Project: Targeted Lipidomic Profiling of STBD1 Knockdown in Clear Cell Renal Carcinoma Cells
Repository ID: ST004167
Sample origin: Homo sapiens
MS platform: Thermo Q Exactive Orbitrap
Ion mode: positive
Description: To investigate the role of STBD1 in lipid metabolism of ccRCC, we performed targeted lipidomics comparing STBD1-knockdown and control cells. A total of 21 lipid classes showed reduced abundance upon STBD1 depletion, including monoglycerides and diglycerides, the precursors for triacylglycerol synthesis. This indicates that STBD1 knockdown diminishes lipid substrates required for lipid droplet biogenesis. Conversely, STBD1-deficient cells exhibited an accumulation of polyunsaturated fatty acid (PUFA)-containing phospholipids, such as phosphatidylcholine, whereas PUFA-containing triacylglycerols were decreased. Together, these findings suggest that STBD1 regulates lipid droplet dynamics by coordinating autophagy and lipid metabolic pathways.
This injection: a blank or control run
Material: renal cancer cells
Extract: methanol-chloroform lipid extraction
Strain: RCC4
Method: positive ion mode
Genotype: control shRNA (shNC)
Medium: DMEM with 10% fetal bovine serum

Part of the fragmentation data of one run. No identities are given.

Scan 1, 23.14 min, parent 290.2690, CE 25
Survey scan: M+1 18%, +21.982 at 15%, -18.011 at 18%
242.2483; 13 | 265.9867; 5 | 290.2688; 100

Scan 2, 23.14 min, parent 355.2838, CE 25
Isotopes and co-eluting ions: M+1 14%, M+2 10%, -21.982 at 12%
97.4818; 30 | 113.2042; 19 | 355.2841; 100

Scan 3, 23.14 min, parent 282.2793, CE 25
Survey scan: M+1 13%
81.0703; 37 | 81.9410; 24 | 97.4816; 32 | 169.4259; 24 | 282.2786; 100

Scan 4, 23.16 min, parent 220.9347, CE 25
90.9773; 100 | 147.1171; 5

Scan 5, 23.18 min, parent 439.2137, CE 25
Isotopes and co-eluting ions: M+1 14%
88.1129; 35 | 90.7072; 5 | 97.4836; 6 | 102.1284; 100 | 110.3186; 6

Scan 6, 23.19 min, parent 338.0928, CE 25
88.1127; 100 | 91.9737; 19 | 162.1546; 18 | 303.3052; 31

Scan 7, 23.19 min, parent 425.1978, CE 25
88.1127; 100 | 90.9772; 68 | 102.1285; 71 | 105.0835; 37 | 149.8911; 40 | 219.8536; 37 | 220.9347; 77 | 234.1776; 37 | 288.9234; 58 | 396.9743; 44

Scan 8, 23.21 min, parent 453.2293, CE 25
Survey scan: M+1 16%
81.8806; 2 | 102.1283; 100 | 109.0733; 3 | 148.9028; 3 | 196.9585; 3 | 316.8687; 4 | 332.3643; 3

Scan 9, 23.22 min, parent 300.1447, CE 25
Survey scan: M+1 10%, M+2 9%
76.0783; 5 | 159.1749; 7 | 159.1903; 5 | 238.2109; 5 | 300.1450; 100

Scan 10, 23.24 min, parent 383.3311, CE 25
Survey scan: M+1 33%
81.0708; 7 | 129.1037; 8 | 168.9594; 8 | 383.3313; 100

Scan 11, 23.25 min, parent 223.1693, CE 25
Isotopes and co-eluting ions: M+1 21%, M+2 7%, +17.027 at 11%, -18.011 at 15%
81.0708; 30 | 93.0707; 32 | 116.9330; 28 | 147.1171; 25 | 164.9304; 100 | 205.1600; 31 | 223.1689; 60

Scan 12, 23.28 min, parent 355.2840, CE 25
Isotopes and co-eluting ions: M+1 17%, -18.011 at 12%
78.5767; 31 | 96.8006; 30 | 97.4797; 67 | 100.8361; 29 | 101.4235; 32 | 105.7076; 31 | 130.8450; 32 | 160.6229; 28 | 332.9203; 34 | 355.2835; 100

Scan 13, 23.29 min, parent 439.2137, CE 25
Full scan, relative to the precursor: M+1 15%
84.4513; 5 | 88.1128; 34 | 102.1283; 100 | 151.2165; 6 | 164.3114; 5 | 225.9508; 5 | 351.6125; 5

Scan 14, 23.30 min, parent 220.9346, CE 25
79.0710; 9 | 90.9773; 100 | 168.1586; 10

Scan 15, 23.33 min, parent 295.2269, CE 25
189.9377; 45 | 190.1437; 44 | 266.8939; 100 | 277.2155; 81 | 295.2265; 70

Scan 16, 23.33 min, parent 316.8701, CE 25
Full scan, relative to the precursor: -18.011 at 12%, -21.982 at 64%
80.5594; 8 | 84.9101; 9 | 129.7166; 9 | 137.6812; 8 | 139.6664; 8 | 248.8835; 16 | 266.8933; 100

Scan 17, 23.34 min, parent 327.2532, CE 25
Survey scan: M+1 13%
89.0604; 100 | 110.9077; 39 | 127.1117; 51 | 133.0859; 54 | 226.8630; 52 | 327.2525; 82

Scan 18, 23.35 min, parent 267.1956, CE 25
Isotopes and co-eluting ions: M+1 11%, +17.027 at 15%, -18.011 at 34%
95.0860; 52 | 174.7979; 36 | 238.8975; 47 | 248.8796; 41 | 263.1760; 39 | 267.1949; 100

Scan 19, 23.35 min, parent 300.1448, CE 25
77.0111; 5 | 83.8867; 6 | 113.0275; 6 | 147.9501; 5 | 300.1451; 100

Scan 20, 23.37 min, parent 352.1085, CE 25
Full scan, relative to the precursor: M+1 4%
85.5697; 5 | 86.5327; 5 | 97.4822; 17 | 102.1283; 100 | 115.4466; 5 | 139.9283; 6 | 243.6283; 6

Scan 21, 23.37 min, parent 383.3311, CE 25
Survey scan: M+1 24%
75.0251; 7 | 81.0704; 8 | 100.9670; 6 | 167.1460; 8 | 306.2090; 9 | 383.3301; 100

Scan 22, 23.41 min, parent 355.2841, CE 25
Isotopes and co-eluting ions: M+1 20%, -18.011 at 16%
97.4270; 28 | 97.4828; 87 | 185.4035; 28 | 190.7025; 28 | 226.6462; 30 | 296.1440; 35 | 306.6707; 31 | 355.2840; 100

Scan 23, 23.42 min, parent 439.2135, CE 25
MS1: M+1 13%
88.1128; 31 | 89.0603; 3 | 102.1283; 100 | 157.1907; 4

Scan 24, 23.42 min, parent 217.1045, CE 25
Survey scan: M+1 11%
80.9486; 42 | 90.9773; 15 | 133.1712; 8 | 155.0702; 14 | 198.8871; 6 | 217.1050; 100

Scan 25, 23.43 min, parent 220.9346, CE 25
76.2293; 6 | 90.9773; 100 | 97.4844; 14 | 102.2865; 7 | 126.7523; 8

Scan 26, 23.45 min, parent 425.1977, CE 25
88.1127; 100 | 90.9772; 46 | 100.1012; 30 | 102.1280; 33 | 129.9891; 25 | 220.9349; 67 | 239.8021; 27 | 288.9218; 39 | 346.2552; 26 | 380.6600; 30

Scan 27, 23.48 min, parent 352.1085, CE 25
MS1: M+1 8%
98.1290; 3 | 102.1283; 100 | 116.9893; 3 | 134.0881; 2 | 214.7896; 3 | 230.2322; 3 | 272.8259; 3 | 297.9901; 3

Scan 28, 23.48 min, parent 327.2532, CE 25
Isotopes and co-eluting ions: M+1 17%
89.0599; 40 | 109.1012; 47 | 127.1116; 66 | 196.7870; 38 | 207.2099; 41 | 327.2518; 100

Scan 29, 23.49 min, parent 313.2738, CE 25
78.6713; 53 | 80.3689; 42 | 81.0708; 66 | 97.4793; 100 | 97.4853; 98 | 126.4181; 46 | 313.2726; 84

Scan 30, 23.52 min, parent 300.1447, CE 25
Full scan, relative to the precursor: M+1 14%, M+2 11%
76.6248; 6 | 88.6037; 6 | 97.4839; 10 | 127.3827; 7 | 157.4866; 7 | 300.1438; 100

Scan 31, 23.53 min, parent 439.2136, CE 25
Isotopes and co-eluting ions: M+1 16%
88.1127; 46 | 102.1283; 100 | 255.0262; 7

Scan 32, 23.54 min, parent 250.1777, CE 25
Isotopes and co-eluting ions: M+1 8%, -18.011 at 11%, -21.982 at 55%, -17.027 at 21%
241.9871; 9 | 250.1782; 100

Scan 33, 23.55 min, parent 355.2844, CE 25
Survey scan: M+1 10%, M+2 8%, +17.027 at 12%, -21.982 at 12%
84.1164; 34 | 90.9764; 31 | 109.1015; 37 | 222.7483; 32 | 266.7619; 39 | 332.9184; 48 | 355.2820; 100

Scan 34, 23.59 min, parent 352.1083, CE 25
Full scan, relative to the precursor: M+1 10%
90.9775; 3 | 102.1283; 100 | 154.0279; 3 | 172.0772; 3 | 178.8574; 3

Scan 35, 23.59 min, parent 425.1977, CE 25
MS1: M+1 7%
88.1128; 68 | 90.9771; 74 | 102.1283; 39 | 220.9346; 100 | 292.9441; 34 | 372.8990; 36

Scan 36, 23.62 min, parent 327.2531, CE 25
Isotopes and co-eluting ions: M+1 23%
83.0862; 36 | 95.0855; 39 | 109.1009; 55 | 127.1118; 45 | 133.0863; 40 | 152.9333; 44 | 216.1002; 38 | 299.7201; 45 | 327.2516; 100

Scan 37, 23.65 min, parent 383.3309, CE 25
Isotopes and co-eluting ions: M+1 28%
91.9814; 7 | 97.4831; 12 | 114.5788; 7 | 224.6873; 8 | 383.3309; 100

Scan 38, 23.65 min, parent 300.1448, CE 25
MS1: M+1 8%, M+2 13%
89.0604; 7 | 175.9300; 7 | 196.1823; 6 | 199.9307; 5 | 203.8866; 5 | 300.1448; 100

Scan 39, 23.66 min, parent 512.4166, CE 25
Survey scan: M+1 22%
111.8444; 70 | 119.9669; 58 | 133.0863; 100 | 360.1557; 63 | 473.5058; 69

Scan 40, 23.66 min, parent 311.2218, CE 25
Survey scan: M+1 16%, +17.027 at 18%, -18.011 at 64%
97.4811; 100 | 97.5078; 56 | 293.2135; 54

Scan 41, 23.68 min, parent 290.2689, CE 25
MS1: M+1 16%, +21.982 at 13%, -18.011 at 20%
148.0216; 6 | 242.2476; 16 | 271.1086; 6 | 290.2683; 100

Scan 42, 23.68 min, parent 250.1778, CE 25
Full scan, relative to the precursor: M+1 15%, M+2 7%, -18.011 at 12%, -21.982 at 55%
82.9917; 7 | 241.9880; 12 | 250.1781; 100

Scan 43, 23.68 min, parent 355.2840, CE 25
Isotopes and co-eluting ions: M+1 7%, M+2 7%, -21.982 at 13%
86.1103; 22 | 87.3942; 21 | 97.4827; 51 | 332.9166; 44 | 355.2827; 100

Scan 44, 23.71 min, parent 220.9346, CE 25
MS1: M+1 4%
90.9773; 100 | 107.0856; 9 | 149.0611; 9

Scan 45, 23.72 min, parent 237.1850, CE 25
81.0704; 58 | 92.0815; 42 | 95.0859; 49 | 123.1174; 45 | 130.1597; 41 | 219.1747; 43 | 237.1842; 100

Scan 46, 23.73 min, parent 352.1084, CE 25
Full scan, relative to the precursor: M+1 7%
102.1283; 100 | 116.0537; 6 | 147.1814; 5 | 312.2335; 6

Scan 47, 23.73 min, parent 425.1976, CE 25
88.1128; 100 | 102.1288; 50 | 141.9761; 35 | 220.9352; 67 | 334.9176; 31

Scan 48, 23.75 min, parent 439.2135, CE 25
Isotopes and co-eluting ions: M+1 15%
88.1126; 43 | 97.4836; 12 | 102.1283; 100 | 110.7738; 7 | 119.1696; 6 | 162.5695; 6 | 317.8069; 7 | 351.5807; 7

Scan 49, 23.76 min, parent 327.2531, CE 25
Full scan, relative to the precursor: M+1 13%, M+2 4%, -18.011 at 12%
89.0603; 50 | 95.0858; 78 | 127.1116; 88 | 133.0858; 59 | 320.0451; 47 | 327.2525; 100

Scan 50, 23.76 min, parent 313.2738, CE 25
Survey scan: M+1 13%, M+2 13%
95.0860; 70 | 108.1401; 80 | 153.0784; 66 | 158.8795; 84 | 244.8708; 77 | 313.2727; 100

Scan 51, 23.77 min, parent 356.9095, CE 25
97.4807; 100 | 97.4863; 48 | 103.4152; 39 | 107.5098; 40 | 108.8687; 45 | 150.7224; 34 | 220.9355; 74 | 221.2093; 44

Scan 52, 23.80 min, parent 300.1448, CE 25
79.3978; 7 | 97.4803; 14 | 117.4233; 6 | 117.5958; 6 | 229.3265; 6 | 300.1448; 100

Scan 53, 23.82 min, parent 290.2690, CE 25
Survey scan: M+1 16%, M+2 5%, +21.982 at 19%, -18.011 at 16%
79.9650; 4 | 90.9769; 6 | 91.8823; 5 | 196.9018; 6 | 242.2485; 12 | 290.2688; 100

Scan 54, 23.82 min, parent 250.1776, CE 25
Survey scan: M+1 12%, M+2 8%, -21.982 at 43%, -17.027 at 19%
223.9775; 8 | 239.2572; 8 | 241.9881; 14 | 250.1782; 100

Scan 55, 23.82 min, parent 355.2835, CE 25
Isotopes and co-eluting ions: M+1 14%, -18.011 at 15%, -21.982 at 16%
76.0634; 26 | 81.0710; 28 | 205.1814; 31 | 317.3510; 27 | 355.2833; 100

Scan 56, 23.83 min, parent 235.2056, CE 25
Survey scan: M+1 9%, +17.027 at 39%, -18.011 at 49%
80.1027; 33 | 109.1013; 26 | 159.1290; 27 | 204.1920; 29 | 217.1945; 78 | 235.2050; 100

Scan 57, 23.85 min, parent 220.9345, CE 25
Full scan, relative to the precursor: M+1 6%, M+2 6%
90.9774; 100 | 97.4813; 24 | 98.1644; 9

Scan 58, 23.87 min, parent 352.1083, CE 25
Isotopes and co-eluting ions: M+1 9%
96.9001; 3 | 97.4831; 7 | 102.1283; 100 | 120.4952; 3 | 143.4228; 2 | 144.7548; 2 | 183.6952; 3

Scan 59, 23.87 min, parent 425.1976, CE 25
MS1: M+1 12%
88.1127; 100 | 90.9772; 76 | 102.1283; 38 | 171.2199; 27 | 196.7796; 28 | 220.9352; 92 | 231.2047; 27 | 288.9218; 47 | 374.4033; 35

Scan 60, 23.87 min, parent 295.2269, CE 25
144.9268; 29 | 164.9202; 94 | 266.8929; 100 | 295.2249; 50
